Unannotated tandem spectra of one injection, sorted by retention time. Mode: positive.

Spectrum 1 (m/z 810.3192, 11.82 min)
117.091 [749]
175.133 [904]
186.124 [615]
233.175 [999]
438.287 [369]
447.292 [676]
467.308 [481]
496.330 [450]
505.332 [597]
525.355 [509]
554.369 [480]
563.375 [594]
583.389 [510]
612.413 [420]
621.419 [579]
641.435 [369]
641.935 [416]
670.454 [417]
679.461 [560]
699.476 [440]
737.503 [696]
795.543 [688]

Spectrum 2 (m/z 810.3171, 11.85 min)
117.092 [678]
175.132 [950]
233.174 [999]
389.251 [624]
409.264 [509]
438.286 [570]
447.294 [837]
467.308 [678]
496.327 [694]
505.334 [808]
525.353 [759]
554.875 [494]
563.375 [931]
583.395 [643]
583.894 [471]
612.412 [715]
621.418 [773]
679.461 [849]
699.472 [487]
737.503 [871]
795.541 [780]
796.541 [562]

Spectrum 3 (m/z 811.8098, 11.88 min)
175.133 [857]
233.176 [999]
389.252 [731]
409.264 [573]
447.293 [718]
467.308 [785]
496.330 [786]
505.337 [729]
525.348 [946]
525.851 [586]
554.371 [891]
554.872 [593]
563.378 [704]
583.394 [848]
612.411 [627]
641.431 [900]
670.452 [618]
679.460 [704]
699.476 [571]
737.499 [633]
795.545 [795]
811.811 [994]

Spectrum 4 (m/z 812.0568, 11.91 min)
117.091 [640]
175.133 [780]
409.263 [627]
438.285 [807]
447.293 [999]
467.309 [732]
496.327 [627]
496.830 [692]
525.351 [790]
525.853 [646]
554.368 [643]
554.874 [668]
563.374 [731]
583.393 [628]
612.411 [916]
612.913 [779]
621.417 [581]
641.433 [666]
670.454 [673]
670.954 [607]
737.499 [829]
795.546 [846]

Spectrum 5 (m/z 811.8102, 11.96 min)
233.175 [541]
409.267 [636]
438.288 [605]
447.293 [605]
467.309 [697]
496.329 [641]
505.333 [679]
525.350 [715]
554.372 [652]
563.379 [510]
583.390 [718]
583.895 [511]
612.412 [816]
621.419 [510]
641.432 [538]
641.936 [499]
670.456 [587]
679.458 [556]
699.475 [519]
737.501 [659]
795.548 [781]
811.809 [999]

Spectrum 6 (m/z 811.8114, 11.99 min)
175.133 [792]
233.176 [717]
380.245 [508]
389.250 [561]
409.265 [766]
438.287 [636]
447.293 [579]
467.307 [745]
496.328 [930]
505.333 [722]
525.348 [931]
554.372 [779]
583.390 [958]
612.412 [843]
612.911 [636]
641.434 [673]
641.934 [563]
670.454 [631]
679.456 [663]
737.506 [660]
795.542 [680]
811.807 [999]

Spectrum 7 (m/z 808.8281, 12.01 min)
117.091 [801]
175.132 [999]
186.124 [689]
233.174 [938]
409.266 [660]
438.287 [720]
447.292 [648]
467.308 [710]
496.327 [773]
505.334 [784]
525.347 [701]
554.371 [724]
563.375 [594]
583.392 [741]
612.411 [819]
621.415 [666]
641.435 [677]
670.452 [696]
679.459 [737]
699.476 [583]
737.502 [650]
795.543 [751]

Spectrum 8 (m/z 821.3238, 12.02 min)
117.091 [515]
175.134 [666]
233.174 [999]
291.217 [382]
389.256 [285]
429.279 [344]
438.288 [533]
447.292 [486]
467.307 [283]
505.337 [420]
525.345 [344]
547.360 [314]
554.373 [508]
563.376 [431]
583.895 [319]
679.464 [424]
680.464 [292]
728.999 [317]
737.495 [405]
779.540 [414]
781.526 [279]
795.538 [511]

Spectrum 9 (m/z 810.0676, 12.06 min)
117.091 [604]
175.133 [567]
409.266 [733]
438.287 [999]
447.293 [685]
467.308 [846]
493.329 [592]
496.329 [874]
505.333 [583]
525.349 [925]
554.370 [851]
554.871 [699]
583.392 [934]
583.893 [665]
612.411 [935]
612.915 [724]
641.432 [742]
670.454 [881]
670.959 [556]
728.492 [623]
737.502 [647]
795.543 [674]

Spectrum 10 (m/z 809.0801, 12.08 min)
186.123 [621]
380.245 [509]
389.251 [446]
409.265 [487]
438.287 [685]
447.293 [623]
467.306 [769]
473.977 [474]
493.327 [426]
496.327 [811]
525.351 [584]
554.371 [999]
583.392 [634]
583.894 [420]
612.411 [707]
612.916 [437]
641.433 [715]
641.936 [443]
670.454 [717]
699.473 [518]
729.000 [420]
795.545 [558]

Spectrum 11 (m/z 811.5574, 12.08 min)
409.267 [189]
438.287 [181]
467.308 [213]
474.313 [122]
496.330 [223]
496.831 [125]
525.351 [178]
525.852 [131]
554.369 [177]
554.873 [132]
583.392 [185]
612.412 [232]
612.917 [127]
641.435 [203]
670.455 [200]
670.959 [123]
699.474 [141]
699.977 [119]
728.994 [120]
737.501 [117]
757.516 [140]
811.557 [999]

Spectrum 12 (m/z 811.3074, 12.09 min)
409.267 [147]
435.285 [96]
438.289 [119]
447.294 [107]
467.307 [172]
467.808 [89]
474.315 [100]
493.328 [99]
496.329 [152]
525.349 [131]
525.854 [104]
554.371 [141]
554.871 [99]
583.392 [158]
583.894 [106]
612.414 [165]
612.914 [91]
641.435 [142]
670.454 [146]
699.471 [93]
795.542 [89]
811.308 [999]

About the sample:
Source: Mus musculus
MS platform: impact
Health: healthy
Extract: methanol-water (1:1)
Material: caecum tissue
Method: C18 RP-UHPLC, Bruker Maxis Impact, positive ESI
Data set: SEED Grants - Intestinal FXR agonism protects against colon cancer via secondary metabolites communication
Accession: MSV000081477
